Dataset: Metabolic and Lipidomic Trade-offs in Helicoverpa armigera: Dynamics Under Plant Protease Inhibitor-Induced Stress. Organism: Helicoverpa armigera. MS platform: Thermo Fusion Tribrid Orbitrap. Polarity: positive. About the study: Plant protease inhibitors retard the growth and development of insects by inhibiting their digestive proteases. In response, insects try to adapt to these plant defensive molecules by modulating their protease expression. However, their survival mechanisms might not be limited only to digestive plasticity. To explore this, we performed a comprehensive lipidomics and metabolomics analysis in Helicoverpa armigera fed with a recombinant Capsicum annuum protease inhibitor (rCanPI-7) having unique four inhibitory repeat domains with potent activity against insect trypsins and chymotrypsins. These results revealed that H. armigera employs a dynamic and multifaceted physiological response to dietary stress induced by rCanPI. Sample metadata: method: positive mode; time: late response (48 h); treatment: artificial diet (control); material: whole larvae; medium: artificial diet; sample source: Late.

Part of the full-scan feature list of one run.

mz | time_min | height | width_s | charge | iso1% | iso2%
596.524 | 11.73 | 7.8e5 | 45 | 1 | 43 | -
744.585 | 11.73 | 7.6e5 | 15 | - | - | -
656.582 | 11.73 | 3.4e5 | 7 | - | - | -
783.070 | 11.76 | 9.1e5 | 10 | 1 | 35 | -
745.587 | 11.76 | 6.9e5 | 14 | - | - | -
1164.370 | 11.76 | 6.2e5 | 7 | - | - | -
691.575 | 11.76 | 4.6e5 | 10 | - | - | -
1151.864 | 11.76 | 3.8e5 | 10 | - | - | -
570.545 | 11.76 | 3.3e5 | 7 | - | - | -
796.076 | 11.79 | 9.2e5 | 14 | - | - | -
850.554 | 11.79 | 6.1e5 | 9 | - | - | -
768.576 | 11.79 | 5.0e5 | 9 | - | - | -
622.540 | 11.79 | 3.8e5 | 10 | - | - | -
1188.753 | 11.79 | 3.7e5 | 14 | - | - | -
333.299 | 11.79 | 1.7e5 | 28 | - | - | -
576.535 | 11.82 | 7.9e5 | 15 | 1 | 35 | -
1152.871 | 11.82 | 6.5e5 | 9 | 1 | 68 | 37
740.558 | 11.82 | 4.8e5 | 14 | - | - | -
1164.873 | 11.82 | 3.3e5 | 7 | - | - | -
663.484 | 11.85 | 8.7e5 | 9 | - | - | -
1115.805 | 11.85 | 3.6e5 | 10 | 2 | 95 | -
552.534 | 11.85 | 3.4e5 | 10 | - | - | -
564.535 | 11.88 | 9.0e5 | 14 | 1 | 53 | -
607.390 | 11.88 | 7.6e5 | 17 | - | - | -
795.597 | 11.88 | 5.8e5 | 22 | - | - | -
1177.379 | 11.88 | 3.6e5 | 15 | - | - | -
742.496 | 11.91 | 5.5e5 | 12 | 1 | 59 | -
452.482 | 11.96 | 4.1e5 | 12 | - | - | -
781.587 | 11.99 | 4.0e5 | 36 | - | - | -
446.119 | 11.99 | 3.2e5 | 9 | - | - | -
1116.810 | 11.99 | 2.8e5 | 12 | - | - | -
197.150 | 12.02 | 2.2e5 | 24 | - | - | -
705.562 | 12.05 | 8.1e5 | 15 | - | - | -
729.425 | 12.05 | 7.5e5 | 12 | 1 | 60 | -
650.535 | 12.05 | 6.5e5 | 8 | - | - | -
780.101 | 12.05 | 5.5e5 | 19 | - | - | -
676.551 | 12.05 | 5.3e5 | 10 | - | - | -
793.182 | 12.05 | 4.9e5 | 10 | - | - | -
202.078 | 12.05 | 3.7e5 | 13 | - | - | -
660.577 | 12.05 | 3.6e5 | 19 | - | - | -
